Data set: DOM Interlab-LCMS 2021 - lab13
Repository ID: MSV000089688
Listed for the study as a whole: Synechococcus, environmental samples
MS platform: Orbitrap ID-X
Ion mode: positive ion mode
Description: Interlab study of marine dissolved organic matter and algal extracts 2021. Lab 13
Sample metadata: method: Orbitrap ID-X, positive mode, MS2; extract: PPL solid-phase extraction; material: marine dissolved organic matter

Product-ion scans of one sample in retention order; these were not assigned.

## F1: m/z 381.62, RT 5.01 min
Large [above 20% of base peak]: [105.17 / 381.62]
Medium [5-20%]: [109.21 / 119.20 / 229.39 / 246.43 / 381.54]
Small [below 5%]: [95.18 / 118.17 / 145.25 / 201.36 / 211.36 / 364.50 / 381.58]

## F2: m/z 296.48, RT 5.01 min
Large [above 20% of base peak]: [87.13 / 89.15 / 103.14 / 131.20 / 251.40 / 279.42 / 296.48 / 296.52]
Medium [5-20%]: [133.22 / 175.27 / 177.29 / 278.45 / 296.44 / 296.46]

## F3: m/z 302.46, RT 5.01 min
Large [above 20% of base peak]: [99.14 / 249.36 / 267.39 / 284.50 / 302.47 / 302.51 / 302.53]
Medium [5-20%]: [72.15 / 151.23 / 221.34 / 225.34 / 231.33 / 285.42 / 302.44]

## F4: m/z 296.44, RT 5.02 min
Large [above 20% of base peak]: [87.13 / 89.15 / 103.14 / 131.20 / 264.38 / 279.42 / 296.44 / 296.48 / 296.52]
Medium [5-20%]: [133.22 / 175.27 / 251.40 / 278.45 / 296.46]

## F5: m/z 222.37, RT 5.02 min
Large [above 20% of base peak]: [208.30 / 222.33 / 222.37 / 222.41]
Medium [5-20%]: [101.16 / 162.29 / 173.54 / 181.28 / 190.27 / 190.31 / 204.30 / 204.34 / 205.25 / 222.30]

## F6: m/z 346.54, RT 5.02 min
Large [above 20% of base peak]: [315.45 / 346.54]
Medium [5-20%]: [241.34 / 242.34 / 311.42 / 346.51]
Small [below 5%]: [86.18 / 255.37 / 265.37 / 273.39 / 283.39 / 287.42 / 329.45 / 346.58]

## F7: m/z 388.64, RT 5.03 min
Large [above 20% of base peak]: [89.15 / 133.22 / 177.29 / 371.60]
Medium [5-20%]: [372.60]
Small [below 5%]: [87.13 / 90.15 / 134.22 / 173.54 / 221.36 / 283.46 / 327.53 / 388.60 / 388.64]

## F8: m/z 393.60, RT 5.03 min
Large [above 20% of base peak]: [393.60]
Medium [5-20%]: [393.56]
Small [below 5%]: [86.18 / 173.54 / 333.47 / 361.50 / 362.48 / 375.49 / 375.53 / 376.51 / 376.55 / 377.51 / 393.52 / 393.63]

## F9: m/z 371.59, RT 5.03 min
Large [above 20% of base peak]: [89.15 / 133.22]
Medium [5-20%]: [129.18 / 130.22 / 177.29 / 291.41 / 309.40 / 319.43 / 337.43 / 337.46 / 354.47 / 355.49 / 371.55 / 371.59]

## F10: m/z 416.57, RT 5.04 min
Large [above 20% of base peak]: [173.54 / 303.39 / 317.42 / 321.42 / 335.44 / 349.44 / 353.47 / 363.47 / 363.50 / 381.50 / 381.53 / 399.52 / 416.59 / 416.62]

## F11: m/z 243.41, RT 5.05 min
Large [above 20% of base peak]: [70.13 / 86.18 / 130.21]
Medium [5-20%]: [243.41]

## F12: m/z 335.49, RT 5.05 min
Large [above 20% of base peak]: [303.43 / 335.49 / 335.53]
Medium [5-20%]: [120.20 / 173.54 / 229.32 / 230.33 / 271.38 / 275.41 / 304.44 / 317.46 / 318.45 / 335.46 / 335.57]

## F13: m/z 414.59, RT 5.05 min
Large [above 20% of base peak]: [155.19 / 169.22 / 315.43 / 333.43 / 333.46 / 351.49 / 361.45 / 361.49 / 379.48 / 379.51 / 397.51 / 397.54 / 414.55 / 414.58]

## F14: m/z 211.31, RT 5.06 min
Large [above 20% of base peak]: [81.15 / 109.17 / 111.15 / 123.20 / 151.23 / 153.21 / 165.25 / 173.54 / 179.25 / 211.31]
Medium [5-20%]: [105.17 / 133.20 / 169.25 / 193.28]

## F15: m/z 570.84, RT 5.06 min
Large [above 20% of base peak]: [124.20 / 174.29 / 570.84]
Medium [5-20%]: [83.13 / 88.16 / 128.23 / 173.54 / 173.55 / 175.29 / 188.31 / 517.69 / 535.68 / 535.72 / 570.79]

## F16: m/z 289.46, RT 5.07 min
Large [above 20% of base peak]: [86.18 / 116.19 / 144.21 / 169.25 / 176.27 / 289.41 / 289.44]
Medium [5-20%]: [84.13 / 173.54 / 227.35 / 248.40 / 289.46 / 289.48 / 289.51]

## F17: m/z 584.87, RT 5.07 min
Large [above 20% of base peak]: [83.13 / 124.20 / 188.31]
Medium [5-20%]: [125.20 / 156.26 / 184.28 / 189.32 / 485.62 / 531.68 / 531.71 / 549.71 / 568.73 / 584.81 / 584.87]

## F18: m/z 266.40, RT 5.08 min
Large [above 20% of base peak]: [248.37 / 266.37 / 266.40]
Medium [5-20%]: [97.17 / 129.18 / 139.18 / 188.29 / 206.32 / 216.32 / 234.31 / 234.34 / 248.34 / 266.44 / 266.48]

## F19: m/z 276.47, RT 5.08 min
Large [above 20% of base peak]: [276.43 / 276.47]
Medium [5-20%]: [139.21 / 276.40]
Small [below 5%]: [163.24 / 173.54 / 181.27 / 188.29 / 195.29 / 217.31 / 235.30 / 241.35 / 245.37 / 276.51]

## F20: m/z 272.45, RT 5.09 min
Large [above 20% of base peak]: [272.43 / 272.46]
Medium [5-20%]: [109.17 / 111.15 / 149.24 / 191.30 / 212.30 / 222.37 / 237.35 / 254.43 / 255.38 / 272.40 / 272.42 / 272.47]

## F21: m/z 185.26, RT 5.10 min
Large [above 20% of base peak]: [79.13 / 85.04 / 97.16 / 111.15 / 125.18 / 143.21 / 153.21 / 153.23 / 173.55]
Medium [5-20%]: [103.07 / 125.20 / 139.21 / 144.14 / 167.24]

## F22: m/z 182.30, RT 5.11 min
Large [above 20% of base peak]: [124.20 / 173.54 / 182.26 / 182.30]
Medium [5-20%]: [81.15 / 95.18 / 110.17 / 114.08 / 117.09 / 132.10 / 136.21 / 164.27 / 182.33 / 182.37]

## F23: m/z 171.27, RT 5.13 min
Large [above 20% of base peak]: [79.13 / 83.17 / 93.16 / 95.14 / 107.19 / 111.19 / 135.21 / 153.24]
Medium [5-20%]: [55.07 / 55.11 / 67.12 / 71.12 / 91.14 / 117.19]

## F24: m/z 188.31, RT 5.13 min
Large [above 20% of base peak]: [93.16 / 107.19 / 135.21 / 153.24 / 171.27]
Medium [5-20%]: [79.13 / 83.17 / 95.14 / 111.19]
Small [below 5%]: [55.07 / 55.11 / 117.19 / 125.22 / 128.21]

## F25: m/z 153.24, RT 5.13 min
Large [above 20% of base peak]: [81.15 / 85.15 / 109.17 / 127.20]
Medium [5-20%]: [67.12 / 79.13 / 83.13 / 95.14]
Small [below 5%]: [55.07 / 114.20]

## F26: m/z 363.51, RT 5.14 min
Large [above 20% of base peak]: [287.42 / 331.46 / 363.52 / 363.55 / 363.59]
Medium [5-20%]: [182.26 / 213.31 / 214.32 / 288.43 / 303.43 / 332.46 / 345.49 / 346.47 / 363.48]

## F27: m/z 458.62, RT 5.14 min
Large [above 20% of base peak]: [359.47 / 363.47 / 377.50 / 387.49 / 395.52 / 405.52 / 405.56 / 423.55 / 423.58 / 424.55 / 441.58 / 441.61 / 458.62 / 458.65]

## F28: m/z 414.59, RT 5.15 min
Large [above 20% of base peak]: [169.22 / 201.27 / 315.43 / 319.43 / 333.43 / 333.46 / 351.46 / 351.49 / 361.49 / 379.48 / 379.51 / 397.51 / 397.54 / 414.58]

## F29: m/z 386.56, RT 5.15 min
Large [above 20% of base peak]: [305.40 / 305.44 / 323.43 / 333.43 / 333.46 / 351.46 / 351.49 / 368.50 / 369.48 / 369.52 / 386.52 / 386.56 / 386.58 / 386.62]

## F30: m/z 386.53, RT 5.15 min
Large [above 20% of base peak]: [173.54 / 291.37 / 305.40 / 323.43 / 333.43 / 333.46 / 351.46 / 351.49 / 369.48 / 369.52 / 386.52 / 386.56 / 386.58 / 386.62]

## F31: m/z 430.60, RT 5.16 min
Large [above 20% of base peak]: [331.45 / 335.44 / 349.47 / 359.47 / 363.47 / 367.50 / 377.50 / 395.49 / 395.53 / 395.56 / 413.55 / 430.59 / 430.62 / 430.65]

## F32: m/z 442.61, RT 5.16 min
Large [above 20% of base peak]: [285.39 / 331.45 / 345.44 / 345.48 / 349.48 / 363.47 / 363.50 / 381.50 / 391.49 / 391.53 / 409.52 / 409.55 / 427.55 / 427.58]

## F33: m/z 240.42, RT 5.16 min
Large [above 20% of base peak]: [59.11 / 103.18]
Medium [5-20%]: [147.25 / 208.27 / 223.38 / 240.32]
Small [below 5%]: [89.15 / 133.22 / 240.43]

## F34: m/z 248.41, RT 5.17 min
Large [above 20% of base peak]: [120.20 / 180.28]
Medium [5-20%]: [59.11 / 191.31 / 219.33 / 234.34]
Small [below 5%]: [121.18 / 131.18 / 163.24 / 173.55 / 210.32 / 233.36]

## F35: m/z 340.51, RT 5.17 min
Large [above 20% of base peak]: [88.13 / 203.31 / 322.45 / 322.57 / 340.47 / 340.51 / 340.55]
Medium [5-20%]: [139.18 / 173.54 / 262.37 / 280.43 / 305.44 / 308.42 / 340.59]

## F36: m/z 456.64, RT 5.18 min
Large [above 20% of base peak]: [173.54 / 357.49 / 375.48 / 375.52 / 393.51 / 403.54 / 421.53 / 421.57 / 421.60 / 422.57 / 439.56 / 439.60 / 456.64 / 456.67]

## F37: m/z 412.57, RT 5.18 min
Large [above 20% of base peak]: [243.34 / 313.42 / 317.42 / 331.45 / 349.47 / 359.47 / 377.50 / 377.53 / 380.51 / 394.54 / 395.53 / 412.57 / 412.61 / 412.64]

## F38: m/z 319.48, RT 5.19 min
Large [above 20% of base peak]: [319.45 / 319.48 / 319.52]
Medium [5-20%]: [74.13 / 124.20 / 138.19 / 164.23 / 173.54 / 196.29 / 234.28 / 259.36 / 287.42 / 301.42 / 301.45]

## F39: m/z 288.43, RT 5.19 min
Large [above 20% of base peak]: [101.16 / 235.33 / 253.36 / 288.45 / 288.48]
Medium [5-20%]: [59.11 / 111.15 / 175.25 / 189.28 / 193.28 / 207.31 / 271.39 / 288.35 / 288.41]

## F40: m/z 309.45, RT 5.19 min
Large [above 20% of base peak]: [102.16 / 120.20 / 162.24 / 249.37 / 277.39 / 277.43 / 292.41 / 309.45 / 309.49]
Medium [5-20%]: [59.11 / 173.54 / 232.33 / 264.38 / 309.53]

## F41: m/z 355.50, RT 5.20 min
Large [above 20% of base peak]: [278.38 / 303.42 / 306.40 / 321.42 / 321.45 / 323.44 / 324.43 / 337.47 / 338.46 / 339.44 / 339.48 / 355.50 / 355.54 / 355.58]

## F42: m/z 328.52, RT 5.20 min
Large [above 20% of base peak]: [59.11 / 89.15 / 117.17 / 311.48]
Medium [5-20%]: [133.22 / 161.24 / 177.29 / 328.46 / 328.52 / 328.54]
Small [below 5%]: [87.13 / 118.17 / 254.43 / 328.50]

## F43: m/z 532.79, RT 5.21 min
Large [above 20% of base peak]: [169.22 / 173.54 / 181.23 / 223.28 / 323.45 / 324.46 / 479.63 / 497.62 / 532.72]
Medium [5-20%]: [97.12 / 141.19 / 479.59 / 497.66 / 532.75]

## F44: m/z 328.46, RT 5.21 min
Large [above 20% of base peak]: [89.15 / 117.17 / 311.48]
Medium [5-20%]: [59.11 / 133.22 / 161.24 / 177.29 / 328.46 / 328.50 / 328.52 / 328.54]
Small [below 5%]: [87.13 / 254.43 / 293.43]

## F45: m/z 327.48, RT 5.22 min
Large [above 20% of base peak]: [59.11 / 89.15 / 117.17 / 311.48 / 327.52]
Medium [5-20%]: [121.18 / 133.22 / 293.39 / 293.43 / 296.41 / 310.44 / 311.42 / 327.48 / 327.50]

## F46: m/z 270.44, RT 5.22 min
Large [above 20% of base peak]: [178.30 / 196.33 / 253.36 / 270.38 / 270.40 / 270.42 / 270.44 / 270.45 / 270.47]
Medium [5-20%]: [193.28 / 207.31 / 235.33 / 238.34 / 257.33]

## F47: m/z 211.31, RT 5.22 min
Large [above 20% of base peak]: [95.14 / 111.15 / 119.20 / 147.23 / 151.23 / 165.25 / 193.28 / 211.31]
Medium [5-20%]: [55.07 / 105.17 / 109.17 / 123.20 / 137.23 / 179.25]

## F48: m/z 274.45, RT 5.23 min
Large [above 20% of base peak]: [175.26 / 257.38 / 274.45]
Medium [5-20%]: [86.18 / 102.16 / 114.20 / 115.21 / 146.26 / 173.54 / 231.34 / 274.38 / 274.40 / 274.42 / 274.49]

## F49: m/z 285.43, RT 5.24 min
Large [above 20% of base peak]: [285.43]
Medium [5-20%]: [61.07 / 91.14 / 93.16 / 119.20 / 149.24 / 173.54 / 225.35 / 285.46 / 285.51]
Small [below 5%]: [97.16 / 159.27 / 177.30 / 195.33]

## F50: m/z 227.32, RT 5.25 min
Large [above 20% of base peak]: [107.16 / 153.21 / 167.24]
Small [below 5%]: [121.18 / 125.18 / 139.21 / 149.21]

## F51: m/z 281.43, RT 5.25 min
Large [above 20% of base peak]: [74.13 / 120.20 / 180.28 / 281.43 / 281.47]
Medium [5-20%]: [56.11 / 84.16 / 99.14 / 221.35 / 249.37 / 263.40 / 264.38 / 281.54]
Small [below 5%]: [84.13]

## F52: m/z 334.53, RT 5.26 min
Large [above 20% of base peak]: [334.53]
Medium [5-20%]: [316.50 / 334.50 / 334.57]
Small [below 5%]: [173.54 / 176.32 / 182.30 / 190.35 / 234.38 / 288.48 / 303.43 / 317.46 / 317.51 / 334.46]

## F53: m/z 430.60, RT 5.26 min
Large [above 20% of base peak]: [331.45 / 335.44 / 349.47 / 363.47 / 367.50 / 377.50 / 377.53 / 395.49 / 395.53 / 395.56 / 413.55 / 430.59 / 430.62 / 430.65]

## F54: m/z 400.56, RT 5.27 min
Large [above 20% of base peak]: [164.23 / 173.55 / 301.41 / 305.41 / 319.43 / 333.43 / 337.46 / 347.46 / 347.49 / 365.49 / 382.65 / 383.51 / 400.61 / 400.68]

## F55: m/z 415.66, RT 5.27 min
Large [above 20% of base peak]: [89.15 / 133.22 / 216.34 / 363.47 / 381.50 / 381.53]
Medium [5-20%]: [177.29 / 317.42 / 335.44 / 353.47 / 363.50 / 399.52 / 415.60 / 415.67]

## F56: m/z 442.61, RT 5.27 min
Large [above 20% of base peak]: [329.43 / 343.46 / 347.46 / 361.49 / 379.51 / 389.51 / 407.50 / 407.54 / 407.57 / 408.54 / 425.57 / 442.61]
Medium [5-20%]: [375.48 / 389.54]

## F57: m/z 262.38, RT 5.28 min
Large [above 20% of base peak]: [217.31 / 220.29 / 262.38]
Medium [5-20%]: [69.14 / 86.18 / 149.18 / 174.24 / 199.28 / 202.26 / 234.36]
Small [below 5%]: [148.20 / 173.28 / 216.33 / 262.44]

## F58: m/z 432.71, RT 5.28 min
Large [above 20% of base peak]: [89.15 / 133.22 / 177.29 / 415.67]
Medium [5-20%]: [221.36 / 416.67 / 432.71]
Small [below 5%]: [87.13 / 90.15 / 131.20 / 134.22 / 173.54 / 327.53 / 371.60]

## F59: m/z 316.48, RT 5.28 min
Large [above 20% of base peak]: [316.48]
Medium [5-20%]: [216.33 / 316.50]
Small [below 5%]: [186.29 / 215.18 / 221.30 / 235.33 / 242.37 / 275.41 / 280.47 / 281.38 / 298.45 / 299.41 / 316.54]

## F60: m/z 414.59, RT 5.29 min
Large [above 20% of base peak]: [89.15 / 133.22 / 173.54 / 273.38 / 315.43 / 333.46 / 351.46 / 351.49 / 361.49 / 379.48 / 379.51 / 397.51 / 397.54 / 414.58]

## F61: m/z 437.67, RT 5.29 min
Large [above 20% of base peak]: [437.67]
Medium [5-20%]: [420.59 / 437.59 / 437.63]
Small [below 5%]: [173.54 / 375.52 / 403.50 / 403.54 / 406.56 / 419.56 / 419.60 / 420.55 / 421.53 / 421.57]

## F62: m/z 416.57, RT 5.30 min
Large [above 20% of base peak]: [123.24 / 216.34 / 335.44 / 353.47 / 363.47 / 381.50 / 381.53 / 399.52 / 416.64]
Medium [5-20%]: [159.22 / 317.42 / 321.42 / 349.44 / 363.50]

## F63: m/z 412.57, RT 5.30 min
Large [above 20% of base peak]: [173.54 / 331.45 / 349.47 / 359.47 / 359.51 / 377.50 / 377.53 / 380.51 / 394.54 / 395.53 / 395.56 / 412.57 / 412.61 / 412.64]

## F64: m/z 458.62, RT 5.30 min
Large [above 20% of base peak]: [173.54 / 347.46 / 361.49 / 365.49 / 379.48 / 379.51 / 389.51 / 393.51 / 407.54 / 407.57 / 425.53 / 425.57 / 426.57 / 443.59]

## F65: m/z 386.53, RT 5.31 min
Large [above 20% of base peak]: [86.18 / 162.24 / 199.38 / 247.34 / 289.39 / 293.39 / 307.42 / 321.42 / 325.45 / 335.44 / 335.48 / 353.47 / 353.51 / 371.50]

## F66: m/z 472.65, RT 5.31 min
Large [above 20% of base peak]: [345.48 / 373.50 / 375.53 / 377.50 / 391.53 / 409.55 / 419.55 / 419.59 / 437.54 / 437.58 / 437.61 / 438.58 / 455.61 / 472.68]

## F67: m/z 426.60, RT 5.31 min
Large [above 20% of base peak]: [327.45 / 345.48 / 363.47 / 363.50 / 373.50 / 391.49 / 391.53 / 408.53 / 409.52 / 409.56 / 410.56 / 426.56 / 426.60 / 426.63]

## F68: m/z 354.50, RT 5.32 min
Large [above 20% of base peak]: [354.51 / 354.54 / 354.58 / 354.61]
Medium [5-20%]: [102.16 / 291.41 / 294.46 / 319.43 / 323.44 / 336.44 / 336.48 / 337.46 / 338.46 / 354.47]

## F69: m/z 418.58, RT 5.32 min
Large [above 20% of base peak]: [173.54 / 305.40 / 323.43 / 337.46 / 347.46 / 355.49 / 365.48 / 383.48 / 383.51 / 401.54 / 418.57 / 418.60 / 418.64 / 418.67]

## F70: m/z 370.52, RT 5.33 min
Large [above 20% of base peak]: [275.36 / 289.39 / 292.41 / 307.42 / 317.45 / 335.44 / 335.48 / 352.49 / 353.47 / 370.52 / 370.55 / 370.57 / 370.59 / 370.63]

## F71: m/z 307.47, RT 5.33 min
Large [above 20% of base peak]: [247.35 / 248.37 / 275.41 / 289.44 / 307.43 / 307.47 / 307.51]
Medium [5-20%]: [220.31 / 229.32 / 230.31 / 233.36 / 289.40 / 290.39 / 290.43]

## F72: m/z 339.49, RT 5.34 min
Large [above 20% of base peak]: [251.39 / 324.49 / 339.53]
Medium [5-20%]: [88.13 / 265.42 / 309.45]
Small [below 5%]: [175.29 / 203.31 / 264.41 / 280.43 / 293.44 / 322.45 / 325.49 / 339.49]

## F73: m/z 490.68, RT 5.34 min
Large [above 20% of base peak]: [89.15 / 391.53 / 405.52 / 409.52 / 409.55 / 419.55 / 437.58 / 455.57 / 455.61 / 473.62 / 473.66 / 490.67 / 490.70 / 490.73]

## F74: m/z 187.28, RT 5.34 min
Large [above 20% of base peak]: [79.13 / 81.15 / 95.18 / 123.20 / 151.23]
Medium [5-20%]: [67.12 / 105.17 / 141.23 / 169.25 / 187.28]
Small [below 5%]: [55.07 / 95.14 / 109.17]

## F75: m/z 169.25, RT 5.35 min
Large [above 20% of base peak]: [67.12 / 79.13 / 81.15 / 95.14 / 95.18 / 109.17 / 123.20 / 169.25]
Medium [5-20%]: [99.14 / 105.17 / 111.15 / 125.18 / 128.23 / 151.23]

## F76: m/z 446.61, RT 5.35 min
Large [above 20% of base peak]: [87.13 / 89.15 / 103.14 / 133.22 / 393.51 / 411.54 / 429.66 / 446.63 / 446.66]
Medium [5-20%]: [177.29 / 365.49 / 383.51 / 393.54 / 411.57]

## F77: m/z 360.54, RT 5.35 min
Large [above 20% of base peak]: [360.54 / 360.57]
Medium [5-20%]: [86.18 / 157.29 / 176.27 / 325.45]
Small [below 5%]: [116.19 / 144.21 / 219.32 / 279.40 / 307.42 / 325.41 / 342.51 / 360.52]

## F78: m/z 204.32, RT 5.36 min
Large [above 20% of base peak]: [81.15 / 95.18 / 123.20 / 141.23 / 151.23 / 169.25 / 187.28 / 204.34]
Medium [5-20%]: [79.13 / 105.17 / 173.54 / 204.29 / 204.30 / 204.38]

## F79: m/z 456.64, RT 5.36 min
Large [above 20% of base peak]: [357.49 / 361.49 / 375.48 / 375.52 / 393.51 / 393.54 / 403.54 / 421.53 / 421.57 / 422.57 / 439.56 / 439.60 / 456.64 / 456.67]

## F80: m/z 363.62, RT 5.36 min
Large [above 20% of base peak]: [363.59 / 363.62]
Medium [5-20%]: [319.52 / 363.52 / 363.55]
Small [below 5%]: [95.18 / 105.17 / 118.17 / 119.20 / 173.55 / 246.43 / 331.46 / 345.49 / 346.47]

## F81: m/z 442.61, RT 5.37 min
Large [above 20% of base peak]: [329.43 / 343.46 / 347.46 / 361.49 / 379.52 / 389.51 / 393.51 / 407.50 / 407.54 / 407.57 / 408.54 / 425.57 / 442.61]
Medium [5-20%]: [389.54]

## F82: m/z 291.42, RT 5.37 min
Large [above 20% of base peak]: [99.14 / 169.25 / 169.27 / 170.26 / 245.37 / 273.39 / 274.38 / 291.42 / 291.46]
Medium [5-20%]: [100.15 / 109.17 / 124.20 / 127.20 / 228.36]

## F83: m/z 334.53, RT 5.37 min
Large [above 20% of base peak]: [334.53]
Medium [5-20%]: [316.50 / 334.50 / 334.57]
Small [below 5%]: [124.23 / 173.54 / 273.32 / 293.44 / 294.42 / 303.43 / 317.43 / 317.46 / 317.51 / 334.46]

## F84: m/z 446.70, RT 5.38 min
Large [above 20% of base peak]: [87.13 / 89.15 / 103.14 / 133.22 / 411.54 / 429.66 / 446.70]
Medium [5-20%]: [131.20 / 147.21 / 177.29 / 365.48 / 393.51 / 446.63 / 446.66]

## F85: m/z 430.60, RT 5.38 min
Large [above 20% of base peak]: [246.20 / 331.45 / 335.44 / 349.47 / 363.47 / 367.50 / 373.23 / 377.50 / 381.50 / 395.53 / 413.55 / 430.59 / 430.62 / 430.65]

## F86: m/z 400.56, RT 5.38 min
Large [above 20% of base peak]: [231.33 / 259.35 / 273.38 / 287.38 / 301.41 / 305.40 / 319.43 / 337.46 / 347.46 / 347.49 / 365.49 / 365.52 / 383.51 / 400.61]

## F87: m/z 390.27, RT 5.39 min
Large [above 20% of base peak]: [246.20 / 373.23 / 390.58 / 390.61]
Medium [5-20%]: [173.54 / 176.27 / 187.33 / 309.40 / 327.43 / 337.43 / 337.46 / 355.45 / 355.49 / 390.55]

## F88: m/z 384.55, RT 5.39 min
Large [above 20% of base peak]: [173.54 / 243.34 / 261.37 / 289.39 / 303.42 / 321.45 / 331.45 / 349.47 / 366.52 / 367.47 / 367.50 / 384.51 / 384.55 / 384.58]

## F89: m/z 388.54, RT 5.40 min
Large [above 20% of base peak]: [307.42 / 335.44 / 353.47 / 371.41 / 388.57 / 388.60 / 388.63]
Medium [5-20%]: [86.18 / 275.36 / 293.39 / 321.41 / 325.45 / 326.34 / 371.50]

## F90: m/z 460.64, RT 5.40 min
Large [above 20% of base peak]: [347.46 / 361.49 / 365.48 / 379.51 / 389.51 / 393.51 / 397.54 / 407.54 / 425.57 / 426.57 / 443.59 / 460.66]

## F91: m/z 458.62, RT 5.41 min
Large [above 20% of base peak]: [173.54 / 359.47 / 363.47 / 377.50 / 387.53 / 395.53 / 405.52 / 405.56 / 423.55 / 423.58 / 441.58 / 441.61 / 458.62 / 458.65]
